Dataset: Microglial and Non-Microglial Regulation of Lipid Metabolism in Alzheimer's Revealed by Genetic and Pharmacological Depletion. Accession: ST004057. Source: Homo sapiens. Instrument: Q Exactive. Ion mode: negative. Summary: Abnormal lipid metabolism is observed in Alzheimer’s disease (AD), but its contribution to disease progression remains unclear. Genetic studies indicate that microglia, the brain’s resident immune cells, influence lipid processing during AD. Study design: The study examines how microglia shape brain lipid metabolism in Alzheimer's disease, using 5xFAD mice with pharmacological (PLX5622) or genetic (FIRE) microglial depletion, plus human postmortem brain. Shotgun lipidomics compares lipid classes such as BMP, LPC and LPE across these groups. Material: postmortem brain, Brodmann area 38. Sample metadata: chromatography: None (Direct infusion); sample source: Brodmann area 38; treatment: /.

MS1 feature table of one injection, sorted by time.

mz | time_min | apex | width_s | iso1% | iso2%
776.501 | 0.57 | 3.7e4 | 4 | - | -
845.639 | 0.58 | 4.4e4 | 4 | - | -
723.511 | 0.58 | 2.8e4 | 3 | - | -
902.533 | 0.59 | 7.2e4 | 11 | - | -
718.459 | 0.61 | 4.8e4 | 3 | - | -
717.465 | 0.61 | 4.3e4 | 7 | - | -
684.581 | 0.61 | 3.6e4 | 5 | - | -
630.535 | 0.63 | 7.2e4 | 3 | - | -
826.551 | 0.63 | 7.2e4 | 21 | - | -
551.185 | 0.63 | 5.8e4 | 5 | - | -
592.562 | 0.63 | 5.7e4 | 12 | - | -
970.931 | 0.63 | 4.8e4 | 5 | - | -
678.238 | 0.63 | 3.8e4 | 4 | - | -
596.351 | 0.63 | 3.6e4 | 5 | - | -
887.840 | 0.64 | 9.9e4 | 12 | - | -
603.507 | 0.64 | 9.8e4 | 9 | - | -
593.403 | 0.64 | 9.8e4 | 10 | - | -
915.634 | 0.64 | 9.7e4 | 5 | - | -
856.502 | 0.64 | 9.1e4 | 4 | - | -
615.253 | 0.64 | 9.0e4 | 5 | - | -
918.534 | 0.64 | 8.5e4 | 3 | - | -
889.570 | 0.64 | 7.9e4 | 8 | - | -
862.605 | 0.64 | 7.9e4 | 8 | - | -
596.466 | 0.64 | 7.8e4 | 3 | - | -
981.510 | 0.64 | 7.7e4 | 11 | - | -
807.567 | 0.64 | 7.6e4 | 5 | - | -
595.883 | 0.64 | 7.5e4 | 4 | - | -
995.550 | 0.64 | 7.4e4 | 4 | - | -
885.587 | 0.64 | 7.3e4 | 6 | - | -
681.467 | 0.64 | 7.3e4 | 5 | - | -
779.535 | 0.64 | 7.2e4 | 9 | - | -
872.530 | 0.64 | 7.1e4 | 4 | - | -
802.510 | 0.64 | 6.9e4 | 8 | - | -
950.523 | 0.64 | 6.7e4 | 9 | - | -
682.440 | 0.64 | 6.3e4 | 5 | - | -
724.443 | 0.64 | 6.2e4 | 9 | - | -
979.555 | 0.64 | 6.0e4 | 7 | - | -
786.558 | 0.64 | 6.0e4 | 8 | - | -
570.335 | 0.64 | 5.9e4 | 5 | - | -
696.366 | 0.64 | 5.8e4 | 21 | - | -
602.340 | 0.64 | 5.7e4 | 11 | - | -
775.502 | 0.64 | 5.5e4 | 5 | - | -
583.468 | 0.64 | 5.4e4 | 12 | - | -
834.260 | 0.64 | 5.4e4 | 3 | - | -
834.781 | 0.64 | 5.4e4 | 9 | - | -
760.941 | 0.64 | 5.3e4 | 6 | - | -
581.509 | 0.64 | 5.0e4 | 3 | - | -
730.496 | 0.64 | 5.0e4 | 2 | - | -
552.268 | 0.64 | 4.9e4 | 4 | - | -
721.515 | 0.64 | 4.4e4 | 4 | - | -
772.478 | 0.64 | 4.4e4 | 5 | - | -
881.492 | 0.64 | 4.3e4 | 3 | - | -
701.989 | 0.64 | 4.1e4 | 9 | - | -
807.529 | 0.64 | 1.0e5 | 10 | - | -
775.525 | 0.64 | 9.4e4 | 6 | - | -
830.527 | 0.64 | 9.0e4 | 11 | - | -
849.504 | 0.64 | 8.0e4 | 6 | - | -
588.501 | 0.64 | 7.7e4 | 8 | - | -
615.741 | 0.64 | 7.2e4 | 4 | - | -
581.366 | 0.64 | 7.1e4 | 16 | - | -
840.525 | 0.64 | 7.0e4 | 8 | - | -
732.475 | 0.64 | 6.9e4 | 6 | - | -
860.934 | 0.64 | 6.8e4 | 11 | - | -
771.387 | 0.64 | 6.4e4 | 7 | - | -
646.608 | 0.64 | 6.3e4 | 7 | - | -
566.518 | 0.64 | 6.0e4 | 5 | - | -
608.314 | 0.64 | 5.9e4 | 7 | - | -
616.859 | 0.64 | 5.8e4 | 6 | - | -
601.492 | 0.64 | 5.3e4 | 4 | - | -
994.469 | 0.64 | 5.1e4 | 6 | - | -
890.593 | 0.64 | 4.9e4 | 4 | - | -
643.549 | 0.64 | 4.7e4 | 10 | - | -
686.851 | 0.64 | 4.6e4 | 4 | - | -
593.231 | 0.64 | 4.6e4 | 5 | - | -
762.514 | 0.64 | 4.5e4 | 5 | - | -
700.411 | 0.66 | 6.6e4 | 8 | - | -
846.542 | 0.66 | 5.9e4 | 7 | - | -
773.546 | 0.66 | 5.3e4 | 14 | - | -
658.439 | 0.66 | 4.9e4 | 5 | - | -
846.521 | 0.67 | 8.5e4 | 16 | - | -
574.309 | 0.67 | 6.8e4 | 30 | - | -
992.915 | 0.67 | 6.5e4 | 19 | - | -
741.377 | 0.67 | 5.3e4 | 5 | - | -
751.521 | 0.67 | 5.1e4 | 10 | - | -
869.602 | 0.67 | 4.7e4 | 4 | - | -
740.479 | 0.67 | 4.4e4 | 2 | - | -
592.860 | 0.68 | 7.8e4 | 9 | - | -
728.554 | 0.68 | 6.1e4 | 8 | - | -
921.842 | 0.69 | 9.6e4 | 8 | - | -
604.860 | 0.69 | 7.8e4 | 12 | - | -
759.530 | 0.69 | 7.7e4 | 6 | - | -
603.317 | 0.69 | 7.4e4 | 7 | - | -
822.527 | 0.69 | 7.1e4 | 8 | - | -
618.875 | 0.69 | 7.0e4 | 7 | - | -
736.434 | 0.69 | 5.8e4 | 9 | - | -
773.989 | 0.69 | 3.7e4 | 8 | - | -
801.540 | 0.70 | 8.9e4 | 7 | - | -
962.479 | 0.70 | 8.1e4 | 12 | - | -
586.346 | 0.70 | 5.2e4 | 10 | - | -
864.495 | 0.70 | 5.1e4 | 5 | - | -
564.275 | 0.70 | 4.0e4 | 3 | - | -
912.480 | 0.70 | 4.0e4 | 5 | - | -
608.280 | 0.70 | 3.8e4 | 6 | - | -
914.495 | 0.71 | 8.2e4 | 6 | - | -
823.525 | 0.71 | 7.4e4 | 15 | - | -
786.559 | 0.71 | 6.6e4 | 4 | - | -
777.520 | 0.71 | 5.5e4 | 5 | - | -
678.467 | 0.71 | 5.3e4 | 5 | - | -
905.510 | 0.71 | 4.9e4 | 5 | - | -
701.486 | 0.71 | 5.5e4 | 10 | - | -
722.508 | 0.72 | 8.4e4 | 7 | - | -
851.555 | 0.72 | 8.2e4 | 12 | - | -
800.516 | 0.72 | 5.7e4 | 8 | - | -
854.490 | 0.72 | 5.6e4 | 6 | - | -
889.554 | 0.73 | 1.0e5 | 3 | - | -
894.618 | 0.73 | 8.5e4 | 3 | - | -
579.273 | 0.73 | 7.1e4 | 10 | - | -
854.546 | 0.73 | 6.6e4 | 8 | - | -
563.499 | 0.73 | 5.4e4 | 3 | - | -
903.598 | 0.73 | 5.1e4 | 7 | - | -
752.543 | 0.73 | 4.9e4 | 5 | - | -
712.434 | 0.73 | 4.2e4 | 8 | - | -
868.943 | 0.78 | 2.7e4 | 3 | - | -
577.435 | 0.78 | 9.1e4 | 5 | - | -
792.509 | 0.78 | 9.1e4 | 3 | - | -
885.495 | 0.78 | 8.6e4 | 5 | - | -
722.508 | 0.78 | 8.5e4 | 8 | - | -
823.561 | 0.78 | 8.2e4 | 5 | - | -
556.299 | 0.78 | 8.2e4 | 6 | - | -
870.615 | 0.78 | 8.0e4 | 11 | - | -
918.657 | 0.78 | 7.5e4 | 3 | - | -
709.364 | 0.78 | 7.2e4 | 12 | - | -
665.434 | 0.78 | 7.1e4 | 12 | - | -
805.514 | 0.78 | 6.9e4 | 4 | - | -
957.780 | 0.78 | 6.2e4 | 10 | - | -
580.358 | 0.78 | 6.1e4 | 3 | - | -
900.517 | 0.78 | 5.8e4 | 3 | - | -
805.551 | 0.78 | 5.8e4 | 10 | - | -
552.268 | 0.78 | 5.1e4 | 8 | - | -
806.541 | 0.78 | 5.0e4 | 4 | - | -
630.534 | 0.78 | 5.0e4 | 6 | - | -
781.511 | 0.78 | 4.8e4 | 8 | - | -
770.420 | 0.78 | 4.1e4 | 5 | - | -
892.525 | 0.79 | 9.7e4 | 3 | 51 | -
596.465 | 0.79 | 9.4e4 | 3 | - | -
659.544 | 0.79 | 8.7e4 | 3 | - | -
880.505 | 0.79 | 8.7e4 | 3 | - | -
934.656 | 0.79 | 8.3e4 | 5 | - | -
700.411 | 0.79 | 7.8e4 | 4 | - | -
715.501 | 0.79 | 6.7e4 | 12 | - | -
868.516 | 0.79 | 6.6e4 | 11 | - | -
950.524 | 0.79 | 6.0e4 | 3 | - | -
879.493 | 0.79 | 6.0e4 | 3 | - | -
714.392 | 0.79 | 5.7e4 | 3 | - | -
765.560 | 0.80 | 9.7e4 | 10 | - | -
771.387 | 0.80 | 7.2e4 | 6 | - | -
779.535 | 0.80 | 6.7e4 | 9 | - | -
908.529 | 0.80 | 5.9e4 | 3 | - | -
807.565 | 0.80 | 5.9e4 | 4 | - | -
698.965 | 0.81 | 8.3e4 | 5 | - | -
788.575 | 0.81 | 8.1e4 | 5 | - | -
755.535 | 0.81 | 6.7e4 | 7 | - | -
976.776 | 0.81 | 6.2e4 | 19 | - | -
788.499 | 0.81 | 6.0e4 | 8 | - | -
936.929 | 0.81 | 5.5e4 | 15 | - | -
580.860 | 0.81 | 5.3e4 | 4 | - | -
775.503 | 0.81 | 4.6e4 | 3 | - | -
810.556 | 0.83 | 9.5e4 | 15 | - | -
748.494 | 0.83 | 9.1e4 | 8 | - | -
723.490 | 0.83 | 8.4e4 | 13 | - | -
730.496 | 0.83 | 7.5e4 | 7 | - | -
751.521 | 0.83 | 7.4e4 | 7 | - | -
871.563 | 0.83 | 5.3e4 | 10 | - | -
772.479 | 0.83 | 5.0e4 | 8 | - | -
607.381 | 0.84 | 9.1e4 | 10 | - | -
877.620 | 0.84 | 6.9e4 | 10 | - | -
723.450 | 0.84 | 4.9e4 | 12 | - | -
915.489 | 0.85 | 9.0e4 | 8 | - | -
885.587 | 0.85 | 8.0e4 | 8 | - | -
777.520 | 0.85 | 5.4e4 | 5 | - | -
768.540 | 0.85 | 5.4e4 | 15 | - | -
551.184 | 0.85 | 4.9e4 | 13 | - | -
564.274 | 0.85 | 4.4e4 | 9 | - | -
679.401 | 0.85 | 4.3e4 | 4 | - | -
834.468 | 0.87 | 7.3e4 | 7 | - | -
681.467 | 0.87 | 6.4e4 | 10 | - | -
743.536 | 0.87 | 6.2e4 | 16 | - | -
851.555 | 0.87 | 6.1e4 | 5 | - | -
592.561 | 0.87 | 5.1e4 | 10 | - | -
686.851 | 0.87 | 5.0e4 | 4 | - | -
560.330 | 0.87 | 4.8e4 | 6 | - | -
783.494 | 0.87 | 4.7e4 | 5 | - | -
840.525 | 0.87 | 4.7e4 | 6 | - | -
682.439 | 0.87 | 4.4e4 | 5 | - | -
634.366 | 0.88 | 7.5e4 | 7 | - | -
581.366 | 0.88 | 7.4e4 | 7 | - | -
559.468 | 0.88 | 6.7e4 | 4 | - | -
862.602 | 0.88 | 5.7e4 | 10 | - | -
773.546 | 0.88 | 5.5e4 | 8 | - | -
868.943 | 0.88 | 5.2e4 | 5 | - | -
981.509 | 0.88 | 5.0e4 | 4 | - | -
660.948 | 0.88 | 4.9e4 | 3 | - | -
995.551 | 0.88 | 4.9e4 | 4 | - | -
922.647 | 0.88 | 4.6e4 | 6 | - | -
595.883 | 0.89 | 7.3e4 | 4 | - | -
752.554 | 0.89 | 7.2e4 | 5 | - | -
617.365 | 0.89 | 6.6e4 | 6 | - | -
684.536 | 0.89 | 6.6e4 | 5 | - | -
740.480 | 0.89 | 5.2e4 | 6 | - | -
773.989 | 0.89 | 5.1e4 | 4 | 63 | -
583.467 | 0.89 | 3.4e4 | 4 | - | -
709.364 | 0.90 | 6.0e4 | 4 | - | -
908.529 | 0.90 | 4.6e4 | 6 | - | -
879.493 | 0.90 | 4.2e4 | 4 | - | -
699.974 | 0.91 | 8.9e4 | 9 | - | -
700.982 | 0.91 | 8.4e4 | 8 | 79 | -
646.608 | 0.91 | 5.5e4 | 14 | - | -
580.358 | 0.91 | 5.2e4 | 5 | - | -
558.950 | 0.92 | 9.6e4 | 4 | - | -
678.459 | 0.92 | 9.3e4 | 7 | - | -
870.543 | 0.92 | 9.2e4 | 21 | - | -
728.505 | 0.92 | 8.7e4 | 17 | - | -
880.506 | 0.92 | 7.3e4 | 6 | - | -
788.499 | 0.92 | 6.3e4 | 5 | - | -
855.494 | 0.92 | 6.1e4 | 14 | - | -
724.940 | 0.92 | 5.8e4 | 6 | - | -
604.860 | 0.92 | 5.6e4 | 5 | - | -
775.503 | 0.92 | 5.5e4 | 3 | - | -
802.512 | 0.92 | 5.1e4 | 3 | - | -
709.457 | 0.92 | 5.1e4 | 4 | - | -
615.741 | 0.92 | 4.3e4 | 7 | - | -
602.340 | 0.92 | 4.1e4 | 8 | - | -
746.481 | 0.92 | 7.0e4 | 3 | - | -
767.931 | 0.92 | 5.5e4 | 4 | - | -
700.933 | 0.92 | 4.9e4 | 5 | - | -
990.916 | 0.92 | 4.6e4 | 5 | - | -
575.951 | 0.92 | 4.1e4 | 4 | - | -
741.377 | 0.93 | 7.0e4 | 16 | - | -
760.435 | 0.93 | 4.6e4 | 5 | - | -
798.558 | 0.94 | 6.6e4 | 6 | - | -
674.398 | 0.94 | 6.1e4 | 4 | - | -
701.525 | 0.94 | 4.9e4 | 6 | - | -
759.494 | 0.95 | 4.6e4 | 3 | - | -
768.538 | 0.97 | 4.2e4 | 4 | - | -
771.388 | 0.98 | 6.3e4 | 5 | - | -
786.558 | 0.98 | 4.8e4 | 3 | - | -
691.939 | 0.99 | 9.2e4 | 3 | - | -
796.513 | 0.99 | 8.6e4 | 6 | - | -
844.555 | 0.99 | 8.2e4 | 10 | - | -
870.939 | 0.99 | 6.5e4 | 6 | - | -
592.860 | 0.99 | 6.4e4 | 3 | - | -
780.944 | 0.99 | 6.0e4 | 8 | - | -
650.937 | 0.99 | 5.8e4 | 6 | - | -
807.567 | 0.99 | 5.6e4 | 7 | - | -
588.488 | 0.99 | 5.2e4 | 3 | - | -
851.555 | 0.99 | 4.7e4 | 7 | - | -
714.392 | 0.99 | 4.6e4 | 3 | - | -
715.501 | 0.99 | 4.6e4 | 7 | - | -
826.552 | 1.00 | 7.3e4 | 4 | - | -
684.938 | 1.00 | 6.4e4 | 6 | - | -
846.542 | 1.00 | 5.1e4 | 5 | - | -
575.952 | 1.01 | 6.4e4 | 5 | - | -
914.495 | 1.01 | 5.7e4 | 2 | - | -
759.471 | 1.01 | 5.1e4 | 4 | - | -
708.940 | 1.01 | 5.1e4 | 5 | - | -
802.510 | 1.01 | 4.9e4 | 3 | - | -
871.562 | 1.01 | 4.7e4 | 3 | - | -
773.486 | 1.01 | 4.5e4 | 10 | - | -
776.501 | 1.01 | 4.3e4 | 4 | - | -
803.535 | 1.02 | 8.6e4 | 24 | - | -
981.511 | 1.02 | 6.9e4 | 4 | - | -
580.358 | 1.02 | 5.6e4 | 6 | - | -
852.529 | 1.02 | 5.3e4 | 14 | - | -
616.357 | 1.03 | 8.9e4 | 5 | - | -
618.875 | 1.03 | 7.9e4 | 15 | - | -
578.269 | 1.03 | 7.9e4 | 28 | - | -
900.919 | 1.03 | 7.2e4 | 7 | - | -
890.924 | 1.04 | 5.0e4 | 3 | - | -
853.838 | 1.04 | 4.5e4 | 7 | - | -
709.365 | 1.04 | 4.1e4 | 5 | - | -
700.478 | 1.05 | 9.0e4 | 20 | - | -
856.503 | 1.05 | 9.0e4 | 12 | - | -
938.825 | 1.05 | 7.8e4 | 4 | - | -
724.941 | 1.05 | 7.7e4 | 9 | - | -
810.432 | 1.05 | 7.7e4 | 4 | - | -
759.529 | 1.05 | 7.1e4 | 5 | - | -
889.570 | 1.05 | 7.0e4 | 7 | - | -
559.467 | 1.05 | 6.6e4 | 34 | - | -
935.660 | 1.05 | 5.8e4 | 5 | - | -
580.860 | 1.05 | 4.8e4 | 3 | - | -
577.450 | 1.05 | 6.1e4 | 12 | - | -
824.930 | 1.05 | 5.6e4 | 7 | - | -
885.587 | 1.06 | 6.5e4 | 8 | - | -
934.934 | 1.06 | 6.3e4 | 10 | - | -
634.366 | 1.08 | 1.0e5 | 18 | - | -
716.517 | 1.08 | 1.0e5 | 14 | - | -
776.516 | 1.08 | 8.8e4 | 16 | - | -
678.397 | 1.08 | 8.7e4 | 2 | - | -
889.554 | 1.08 | 7.4e4 | 6 | - | -
830.527 | 1.08 | 6.6e4 | 9 | - | -
743.536 | 1.08 | 6.6e4 | 8 | - | -
783.494 | 1.08 | 4.5e4 | 8 | - | -
701.485 | 1.10 | 5.2e4 | 5 | - | -
608.947 | 1.12 | 1.0e5 | 13 | - | -
816.526 | 1.12 | 9.7e4 | 6 | - | -
744.511 | 1.12 | 9.1e4 | 10 | - | -
641.942 | 1.12 | 8.8e4 | 12 | - | -
942.800 | 1.12 | 8.6e4 | 14 | - | -
684.535 | 1.12 | 8.6e4 | 12 | - | -
588.488 | 1.12 | 8.4e4 | 6 | - | -
860.630 | 1.12 | 8.4e4 | 15 | - | -
782.528 | 1.12 | 7.9e4 | 13 | - | -
665.434 | 1.12 | 7.9e4 | 35 | - | -
877.619 | 1.12 | 7.6e4 | 4 | - | -
760.435 | 1.12 | 7.5e4 | 16 | - | -
563.499 | 1.12 | 7.2e4 | 12 | - | -
823.526 | 1.12 | 6.3e4 | 4 | - | -
607.467 | 1.12 | 6.3e4 | 5 | - | -
824.570 | 1.12 | 6.3e4 | 6 | - | -
768.540 | 1.12 | 5.9e4 | 8 | - | -
926.419 | 1.12 | 5.6e4 | 12 | - | -
587.366 | 1.12 | 9.3e4 | 8 | - | -
572.476 | 1.12 | 8.2e4 | 7 | - | -
826.551 | 1.12 | 6.1e4 | 8 | - | -
905.649 | 1.13 | 1.0e5 | 9 | - | -
634.942 | 1.13 | 9.4e4 | 17 | - | -
846.521 | 1.13 | 9.2e4 | 4 | - | -
577.436 | 1.13 | 8.2e4 | 13 | - | -
821.509 | 1.13 | 7.9e4 | 16 | - | -
700.934 | 1.13 | 7.3e4 | 10 | - | -
630.535 | 1.13 | 6.8e4 | 12 | - | -
976.415 | 1.13 | 6.7e4 | 4 | - | -
773.486 | 1.13 | 6.3e4 | 7 | - | -
871.563 | 1.13 | 6.2e4 | 5 | - | -
586.346 | 1.13 | 5.7e4 | 4 | - | -
854.490 | 1.13 | 5.7e4 | 5 | - | -
779.536 | 1.13 | 5.1e4 | 4 | - | -
840.526 | 1.13 | 4.9e4 | 5 | - | -
802.509 | 1.13 | 4.2e4 | 8 | - | -
786.559 | 1.14 | 1.0e5 | 5 | - | -
870.939 | 1.14 | 1.0e5 | 5 | - | -
934.656 | 1.14 | 1.0e5 | 14 | - | -
782.490 | 1.14 | 9.9e4 | 7 | - | -
821.546 | 1.14 | 9.8e4 | 5 | - | -
772.542 | 1.14 | 9.7e4 | 13 | - | -
616.357 | 1.14 | 9.6e4 | 20 | - | -
686.852 | 1.14 | 9.1e4 | 5 | - | -
855.494 | 1.14 | 9.0e4 | 14 | - | -
567.530 | 1.14 | 8.9e4 | 14 | - | -
630.372 | 1.14 | 8.6e4 | 11 | - | -
902.534 | 1.14 | 7.3e4 | 7 | - | -
864.495 | 1.14 | 6.9e4 | 7 | - | -
732.476 | 1.14 | 6.3e4 | 5 | - | -
834.781 | 1.14 | 6.2e4 | 16 | - | -
834.261 | 1.14 | 6.1e4 | 8 | - | -
909.418 | 1.14 | 5.9e4 | 3 | 130 | -
872.529 | 1.14 | 5.9e4 | 21 | - | -
583.452 | 1.14 | 5.7e4 | 6 | - | -
856.923 | 1.14 | 5.6e4 | 12 | - | -
696.366 | 1.14 | 5.6e4 | 2 | - | -
701.525 | 1.14 | 5.4e4 | 6 | - | -
615.741 | 1.14 | 5.4e4 | 3 | - | -
849.503 | 1.14 | 4.9e4 | 4 | - | -
595.381 | 1.15 | 1.0e5 | 4 | - | -
793.431 | 1.15 | 8.9e4 | 19 | - | -
717.934 | 1.15 | 8.5e4 | 17 | - | -
876.423 | 1.15 | 8.3e4 | 8 | 66 | -
710.440 | 1.16 | 8.7e4 | 4 | - | -
723.490 | 1.16 | 6.4e4 | 12 | - | -
602.340 | 1.16 | 4.1e4 | 3 | - | -
741.936 | 1.17 | 8.1e4 | 9 | - | -
591.946 | 1.19 | 7.5e4 | 6 | - | -
844.556 | 1.19 | 4.5e4 | 3 | - | -
730.496 | 1.21 | 6.2e4 | 6 | - | -
745.551 | 1.21 | 3.9e4 | 5 | - | -
691.939 | 1.22 | 9.3e4 | 11 | - | -
800.927 | 1.22 | 7.8e4 | 10 | - | -
701.487 | 1.22 | 6.5e4 | 3 | - | -
759.494 | 1.22 | 6.2e4 | 10 | - | -
805.551 | 1.22 | 6.1e4 | 7 | - | -
560.330 | 1.22 | 5.7e4 | 4 | - | -
834.259 | 1.22 | 5.5e4 | 6 | - | -
643.428 | 1.22 | 3.8e4 | 4 | - | -
776.430 | 1.23 | 9.4e4 | 17 | 82 | -
779.535 | 1.23 | 6.9e4 | 20 | - | -
974.913 | 1.23 | 5.4e4 | 3 | - | -
574.309 | 1.23 | 5.1e4 | 6 | - | -
818.576 | 1.24 | 1.0e5 | 24 | - | -
891.917 | 1.24 | 9.9e4 | 9 | - | -
874.600 | 1.24 | 9.9e4 | 17 | - | -
860.934 | 1.24 | 9.3e4 | 7 | - | -
835.483 | 1.24 | 9.2e4 | 10 | - | -
880.507 | 1.24 | 9.2e4 | 17 | - | -
893.423 | 1.24 | 9.0e4 | 14 | - | -
699.973 | 1.24 | 8.6e4 | 28 | - | -
915.579 | 1.24 | 7.5e4 | 16 | - | -
807.566 | 1.24 | 6.2e4 | 4 | - | -
595.883 | 1.24 | 5.7e4 | 4 | - | -
791.931 | 1.25 | 9.1e4 | 21 | - | -
678.902 | 1.25 | 8.2e4 | 4 | - | -
